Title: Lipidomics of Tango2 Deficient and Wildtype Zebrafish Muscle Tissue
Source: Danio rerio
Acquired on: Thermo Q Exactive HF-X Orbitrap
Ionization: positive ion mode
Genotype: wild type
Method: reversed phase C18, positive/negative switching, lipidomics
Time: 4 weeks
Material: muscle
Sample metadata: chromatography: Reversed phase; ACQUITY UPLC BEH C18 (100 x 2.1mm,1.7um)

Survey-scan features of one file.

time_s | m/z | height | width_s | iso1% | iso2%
818 | 915.6753 | 1.7e7 | 16 | - | -
818 | 917.7986 | 6.0e6 | 12 | - | -
818 | 962.8172 | 5.1e6 | 12 | - | -
819 | 948.7650 | 3.0e7 | 16 | 73 | -
819 | 935.7925 | 9.8e6 | 13 | - | -
819 | 259.2058 | 7.8e6 | 9 | - | -
819 | 1767.4456 | 4.9e6 | 9 | 150 | -
819 | 618.5183 | 4.6e6 | 20 | - | -
819 | 1772.4041 | 4.1e6 | 8 | 146 | -
819 | 1279.3548 | 3.8e6 | 138 | - | -
819 | 606.5545 | 2.6e6 | 21 | - | -
820 | 870.7347 | 2.5e7 | 8 | - | -
820 | 335.2581 | 1.4e7 | 59 | - | -
820 | 1730.4205 | 8.0e6 | 13 | 84 | 62
820 | 241.1951 | 7.5e6 | 8 | - | -
820 | 976.8320 | 6.7e6 | 13 | 73 | -
820 | 1741.4312 | 6.0e6 | 15 | 133 | -
820 | 1756.4313 | 4.9e6 | 15 | - | -
822 | 686.6817 | 9.3e6 | 5 | - | -
822 | 550.4917 | 9.3e6 | 9 | - | -
822 | 1744.4386 | 4.8e6 | 15 | - | -
822 | 1251.1404 | 4.7e6 | 5 | - | -
822 | 845.7014 | 4.4e6 | 12 | - | -
822 | 1471.9628 | 3.6e6 | 24 | - | -
822 | 950.8228 | 3.4e6 | 13 | - | -
823 | 871.7613 | 1.9e7 | 5 | 63 | -
823 | 1030.8226 | 1.3e7 | 7 | 65 | -
823 | 1056.8358 | 1.3e7 | 5 | 82 | -
823 | 643.4724 | 9.3e6 | 7 | - | -
823 | 555.4411 | 8.4e6 | 15 | - | -
823 | 1469.9464 | 3.7e6 | 17 | - | -
824 | 885.6948 | 5.6e7 | 11 | 66 | 28
824 | 581.4567 | 5.3e7 | 5 | 40 | -
824 | 994.7870 | 5.2e7 | 7 | 76 | -
824 | 914.7632 | 2.0e7 | 9 | 65 | -
824 | 611.5038 | 1.8e7 | 9 | - | -
824 | 954.7547 | 1.7e7 | 16 | 67 | -
824 | 901.6703 | 1.7e7 | 9 | 71 | 25
824 | 1447.9627 | 1.2e7 | 17 | 83 | -
824 | 936.7621 | 9.8e6 | 9 | 69 | -
